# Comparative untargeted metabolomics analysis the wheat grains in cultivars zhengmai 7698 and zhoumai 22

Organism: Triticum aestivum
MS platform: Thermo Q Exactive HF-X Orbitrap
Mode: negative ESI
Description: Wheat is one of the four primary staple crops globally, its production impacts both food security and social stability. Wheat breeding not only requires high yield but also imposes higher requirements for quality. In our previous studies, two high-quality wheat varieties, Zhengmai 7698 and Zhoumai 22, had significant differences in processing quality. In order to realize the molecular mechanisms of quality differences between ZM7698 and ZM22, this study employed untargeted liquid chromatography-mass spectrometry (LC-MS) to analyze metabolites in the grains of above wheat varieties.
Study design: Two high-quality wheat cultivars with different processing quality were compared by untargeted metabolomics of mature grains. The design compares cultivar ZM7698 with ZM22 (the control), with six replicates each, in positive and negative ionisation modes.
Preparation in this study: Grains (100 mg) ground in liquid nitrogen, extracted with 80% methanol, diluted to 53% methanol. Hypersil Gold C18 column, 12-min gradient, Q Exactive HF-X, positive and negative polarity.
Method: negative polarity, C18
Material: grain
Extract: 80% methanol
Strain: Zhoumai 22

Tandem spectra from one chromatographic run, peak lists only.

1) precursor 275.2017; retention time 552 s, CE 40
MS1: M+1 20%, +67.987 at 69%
275.2019 100
214.9949 5
254.9875 4
226.9954 4
235.0037 4
92.9952 3
231.2139 3
234.9807 3
217.2648 2
104.8993 2
66.0317 2
80.9922 2

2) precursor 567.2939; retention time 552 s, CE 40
507.3187 100
280.2368 44
279.2331 30
281.2393 26
567.2916 26
78.9578 26
152.9951 18
282.2422 18
505.3120 17
506.3170 16
300.9806 7
221.7495 5

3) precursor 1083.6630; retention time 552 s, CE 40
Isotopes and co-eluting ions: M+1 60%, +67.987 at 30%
279.2333 100
504.3098 83
213.8227 75
213.8491 51
301.0102 18
300.9700 12
564.3389 8
253.2845 8
617.1116 7

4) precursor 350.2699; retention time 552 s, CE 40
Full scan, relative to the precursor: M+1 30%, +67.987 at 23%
88.0393 100
350.2704 75
300.9986 4

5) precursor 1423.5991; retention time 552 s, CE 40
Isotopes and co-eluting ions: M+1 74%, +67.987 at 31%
301.0005 100
112.9836 51
300.9602 34
710.4786 32
248.9604 23
316.9496 21
235.8214 17
121.9118 14
559.2441 14

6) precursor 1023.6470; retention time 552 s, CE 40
300.9710 100
279.2318 79
504.3106 74
301.0155 69
711.7832 32
163.1197 19
84.1011 19
284.2737 18
314.9910 18
728.8988 17
295.1860 15
203.8821 14

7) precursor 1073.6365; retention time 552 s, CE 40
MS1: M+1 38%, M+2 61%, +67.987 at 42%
300.9795 100
710.4790 30
504.3201 20
229.1307 17
279.2352 16
232.2657 16
281.3425 16
769.9532 15
260.7986 14
131.0732 14

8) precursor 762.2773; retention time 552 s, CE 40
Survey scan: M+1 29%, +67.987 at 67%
301.0092 100
651.7478 45
369.4087 38
710.4337 38
655.6720 36
174.9570 35
300.9474 35
221.7563 33

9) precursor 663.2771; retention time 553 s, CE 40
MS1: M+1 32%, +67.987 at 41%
301.0076 100
300.9641 48
595.2983 44
435.3405 16
147.9796 13
166.0365 13
50.9662 12

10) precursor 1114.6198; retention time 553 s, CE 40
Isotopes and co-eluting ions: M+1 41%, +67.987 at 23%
216.2117 100
216.1851 92
300.9805 57
685.4999 25
196.0415 24
595.2963 23
540.3089 21
291.0801 20
303.0240 20
219.8082 19

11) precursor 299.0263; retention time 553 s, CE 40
282.9948 100
150.9879 38
266.9631 26
278.9887 18
149.0103 11
238.9957 11
218.9892 10
208.9779 9
259.0033 9
152.9681 9
253.2569 8
197.1922 6
74.9901 5
125.8370 5
194.8928 5

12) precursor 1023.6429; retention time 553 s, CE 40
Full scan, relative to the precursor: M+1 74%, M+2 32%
301.0069 100
279.2327 80
504.3177 54
710.9316 37
300.9634 36
189.9707 17
443.1139 16
190.9403 15
73.9747 15
391.7908 14

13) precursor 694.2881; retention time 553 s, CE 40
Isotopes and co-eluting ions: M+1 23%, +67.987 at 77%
300.9782 100
174.9585 46
345.6602 38
54.9049 33
155.1578 33

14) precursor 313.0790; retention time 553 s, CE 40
91.0210 100
218.0589 25
74.9896 24
252.9931 9
93.0006 7
300.9842 6
293.0095 6
267.2721 6
264.9902 4

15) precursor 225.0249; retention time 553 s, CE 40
225.0283 100
208.9756 55
204.9912 14
74.9895 11
78.9579 8
89.0238 5
151.0070 5
205.0102 4
150.9885 3
92.9950 3
176.9978 3
157.0119 3
179.0571 3
93.0008 3
128.9956 3
185.0034 3
184.9861 3
140.9966 3
149.0096 2
76.9868 2

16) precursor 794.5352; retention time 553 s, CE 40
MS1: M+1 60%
300.9736 100
763.0501 45
543.4252 40
130.9992 39

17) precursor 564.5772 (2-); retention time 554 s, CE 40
279.2331 100
504.3102 89
224.0694 9
78.9579 8

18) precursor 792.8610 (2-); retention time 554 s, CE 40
300.9884 100
710.9948 28
389.5365 11
649.1653 11
253.7327 11
196.5256 10
437.1042 10
1125.2952 10
234.7608 9
120.1730 9
113.3622 8

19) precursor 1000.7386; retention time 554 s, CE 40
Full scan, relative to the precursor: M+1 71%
279.2330 100
1000.7416 85
300.9846 75
78.9586 21
575.3268 17
710.7225 16
976.6508 14
122.1019 13
463.1170 11
78.9253 10

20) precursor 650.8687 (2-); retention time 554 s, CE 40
115.9191 100
130.9430 81
221.7342 66
300.9762 52
100.9324 50
221.7125 43
174.9546 42
221.7562 34
1070.4711 30
267.3088 29
245.1920 29
757.7573 29
197.1857 27
301.0159 26

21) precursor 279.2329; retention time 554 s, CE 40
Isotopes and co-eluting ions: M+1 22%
279.2332 100
279.2010 4
279.1845 3
279.1632 1

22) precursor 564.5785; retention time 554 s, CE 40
279.2331 100
504.3100 88
78.9580 13
224.0695 8
216.9253 8

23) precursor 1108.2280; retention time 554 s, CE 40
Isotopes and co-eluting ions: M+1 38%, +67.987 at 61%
300.9729 100
301.0159 61
112.9856 42
710.1238 37
710.2452 37
789.9453 31
711.5845 30
255.8886 25
491.8280 24
266.1640 23
243.8436 23
171.9844 23

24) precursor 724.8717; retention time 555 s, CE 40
300.9842 100
397.1385 32
710.0153 28
279.2355 18
313.1071 15
79.0770 14
53.0634 12

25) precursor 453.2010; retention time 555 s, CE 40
112.9845 100
248.9603 37
180.9724 21
256.2363 11
214.2606 5
255.2328 5
223.1506 4

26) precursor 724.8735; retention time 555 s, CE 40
214.2073 100
301.0018 26
214.1832 12
221.8143 8
279.2354 7
174.0369 7
172.0103 6

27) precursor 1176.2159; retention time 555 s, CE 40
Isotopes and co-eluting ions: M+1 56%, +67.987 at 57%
300.9759 100
710.8231 41
301.0179 24
112.9855 20
294.8531 15
526.5591 15
189.8054 13
159.1990 12

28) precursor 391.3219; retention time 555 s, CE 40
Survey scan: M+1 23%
391.3222 100
214.7960 6
214.8362 6
221.7410 4
300.9978 4
266.9878 2
389.3096 2
330.9944 2
349.3141 2
350.9922 2
255.2362 2
146.8525 2
283.0046 2
195.0100 2
72.0838 2
81.0336 2
214.8714 1

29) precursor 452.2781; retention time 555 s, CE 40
255.2331 100
452.2789 52
112.9846 11
78.9579 10
196.0378 8
215.9819 5
248.9614 4
140.0106 4

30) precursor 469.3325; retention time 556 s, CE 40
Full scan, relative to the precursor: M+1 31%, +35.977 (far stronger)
241.2172 100
213.7959 47
152.9949 33
425.3444 22
399.3300 12
78.9579 12
112.9856 11
301.0061 9
427.3275 7
227.0350 4

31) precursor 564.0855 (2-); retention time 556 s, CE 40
504.3104 100
279.2332 59
78.9579 6
224.0690 5

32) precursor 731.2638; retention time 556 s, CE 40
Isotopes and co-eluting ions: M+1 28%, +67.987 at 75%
300.9948 100
595.3002 21
143.1248 20
179.9480 16

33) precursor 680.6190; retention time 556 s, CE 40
680.6245 100
300.9726 79
301.0154 42
337.3506 38
282.2530 33
398.1450 21
397.1388 21
253.2187 17
335.3018 17
89.0234 17
65.9525 15
183.0725 14

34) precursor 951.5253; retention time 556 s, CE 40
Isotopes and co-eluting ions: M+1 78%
215.5084 100
301.0123 19
300.9719 18
247.4192 10
91.2466 9
77.4709 9
161.9081 9
76.5511 9

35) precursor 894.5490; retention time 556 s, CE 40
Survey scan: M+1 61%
301.0020 100
601.4190 28
79.1070 26
218.2309 26
356.7535 25
112.9847 22
91.1174 22

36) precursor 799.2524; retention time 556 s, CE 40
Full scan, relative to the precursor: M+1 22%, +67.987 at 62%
300.9714 100
301.0150 73
710.8455 60
339.3324 50
275.9523 31
159.1950 30
159.1815 28

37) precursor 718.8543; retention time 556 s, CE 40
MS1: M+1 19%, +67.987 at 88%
300.9872 100
128.9426 29
372.9615 26
92.0776 25
337.0649 22

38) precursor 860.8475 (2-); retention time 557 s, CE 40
281.2484 100
279.2331 90
241.0124 67
282.2517 59
280.2358 51
152.9944 44
219.8187 43
219.8449 22
719.0185 13
447.3977 12
811.9797 12
491.9954 11

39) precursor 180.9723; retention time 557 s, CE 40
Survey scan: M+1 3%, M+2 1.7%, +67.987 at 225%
112.9845 100

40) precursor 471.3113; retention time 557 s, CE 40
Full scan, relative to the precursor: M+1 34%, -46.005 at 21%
214.7911 100
427.3236 83
453.2661 46
409.3138 44
301.0042 29
206.0612 27
214.7663 19
109.0658 11
112.9853 10
212.1599 10
110.8635 9
75.9912 8
74.0772 7
64.0554 7

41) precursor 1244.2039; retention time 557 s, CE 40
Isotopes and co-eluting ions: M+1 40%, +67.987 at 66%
215.7485 100
301.0079 36
209.1362 17
272.0991 16
263.0469 15
105.0779 15

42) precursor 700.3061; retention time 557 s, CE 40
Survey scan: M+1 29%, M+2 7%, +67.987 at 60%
112.9845 100
300.9902 74
400.4620 10
58.9368 10

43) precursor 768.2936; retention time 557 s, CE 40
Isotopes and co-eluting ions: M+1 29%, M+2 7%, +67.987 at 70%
214.0546 100
214.0279 96
279.2333 96
112.9843 81
281.2495 69
301.0012 49
280.2391 29
78.9585 18
237.2045 13
271.2482 12
325.3812 12

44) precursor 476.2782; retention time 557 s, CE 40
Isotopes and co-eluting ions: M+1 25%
476.2787 100
78.9579 57
279.2331 38
171.0056 16
152.9952 15
215.1683 7
96.9685 7
215.1949 6
300.9772 4
196.0404 4
52.9193 3
214.0510 3

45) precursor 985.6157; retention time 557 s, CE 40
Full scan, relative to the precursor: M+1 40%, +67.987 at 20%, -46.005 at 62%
214.1245 100
301.0010 23
279.2372 11
917.6160 8
217.8822 6
184.0028 6

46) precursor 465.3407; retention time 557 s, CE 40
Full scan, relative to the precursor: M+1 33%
465.3412 100
337.1844 12
300.9859 8
205.1597 5
323.1670 5
192.9283 3
78.9582 3
232.0128 3
59.0857 2

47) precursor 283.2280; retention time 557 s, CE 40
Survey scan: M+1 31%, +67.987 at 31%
283.2317 100
237.2228 22
216.9926 13
262.9946 8
242.9879 8
214.9937 7
268.0393 6
223.0023 5
166.9936 5
116.9956 5
194.9895 5
92.9952 4
222.2770 4
276.9091 4
195.0092 4
76.9336 4
199.0003 4

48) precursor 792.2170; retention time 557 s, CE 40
214.1163 100
300.9837 27
419.4382 8
337.2960 6
519.1451 6
273.0355 6

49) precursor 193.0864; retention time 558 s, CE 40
193.0863 100
90.9333 7
152.9980 7
173.0044 7
144.9913 6
178.0283 6
128.9973 5
172.9876 5
146.9238 5
116.9956 3
149.0614 3
123.1481 3
132.9904 3
177.0548 2
128.1292 2
125.0016 2

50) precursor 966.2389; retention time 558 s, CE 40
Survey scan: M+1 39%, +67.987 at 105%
214.7558 100
300.9819 98
74.0473 25
307.0855 23
207.9822 22
418.4668 22

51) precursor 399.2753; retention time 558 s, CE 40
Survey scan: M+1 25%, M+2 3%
213.4667 100
213.4404 93
300.9817 43
62.4626 23
148.7000 10
101.9178 9
68.2052 9
82.8507 8

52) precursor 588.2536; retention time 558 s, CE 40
255.2328 100
452.2784 85
520.2671 28
112.9843 27
300.9876 24
248.9613 17
78.9587 14
196.0400 11
316.9507 6
255.2049 5

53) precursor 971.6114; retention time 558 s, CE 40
255.2341 100
452.2788 86
300.9832 61
710.4487 23
78.9583 18
346.1870 14
667.6072 13
583.5916 13
951.5791 12
491.6841 12
580.7537 10

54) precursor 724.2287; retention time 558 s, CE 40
301.0068 100
255.2377 56
710.3867 47
520.2679 35
265.2199 26
78.9585 26
452.2834 21
112.9862 21
152.9967 20
229.8310 19
121.9876 16
81.9886 14

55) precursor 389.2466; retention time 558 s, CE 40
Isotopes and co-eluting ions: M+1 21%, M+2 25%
300.9730 100
301.0154 55
349.0032 17

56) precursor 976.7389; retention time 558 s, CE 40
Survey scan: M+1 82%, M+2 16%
279.2332 100
976.7414 51
255.2320 35
301.0023 35
78.9584 19
709.9526 12
300.9609 12
709.8319 9
804.2554 7
240.2789 6
82.0824 6
296.1319 6
75.0137 6

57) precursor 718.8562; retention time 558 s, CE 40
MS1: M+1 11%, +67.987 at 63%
221.7483 100
300.9756 92
301.0246 87
678.1692 62
300.9514 59
81.0930 58
247.9368 55
133.0370 50

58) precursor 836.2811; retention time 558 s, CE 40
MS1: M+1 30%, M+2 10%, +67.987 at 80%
300.9962 100
112.9853 43
720.2114 28
312.1646 26
84.9183 22

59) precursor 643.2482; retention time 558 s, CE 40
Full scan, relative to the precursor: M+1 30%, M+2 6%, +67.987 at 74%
507.2755 100
279.2333 67
300.9813 56
152.9961 30
481.8290 11
531.7841 11
112.1385 10
51.9614 10

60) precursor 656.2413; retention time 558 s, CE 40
300.9939 100
255.2324 99
452.2786 82
520.2762 32
112.9853 29
196.0387 18
119.1085 15

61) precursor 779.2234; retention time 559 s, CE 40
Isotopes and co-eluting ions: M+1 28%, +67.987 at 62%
216.1589 100
300.9978 30
424.1910 13
635.1232 12
706.9688 11
367.2633 11
473.1318 11
643.6559 11
103.9286 11
223.0934 10
81.9877 9

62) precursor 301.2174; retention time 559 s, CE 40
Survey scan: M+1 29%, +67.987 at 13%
301.2172 100
283.2073 6
164.9277 3
240.9918 2
280.9881 1
252.9925 1
281.0001 1
176.9993 1
149.0030 1
136.9314 1
140.9391 1
284.9959 1
112.9852 1
101.0199 1
115.8887 1

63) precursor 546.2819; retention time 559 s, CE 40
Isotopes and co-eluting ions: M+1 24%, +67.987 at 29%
281.2487 100
478.2934 55
215.9639 27
215.9906 20
300.9819 9
78.9584 8
483.7082 5
108.9006 4
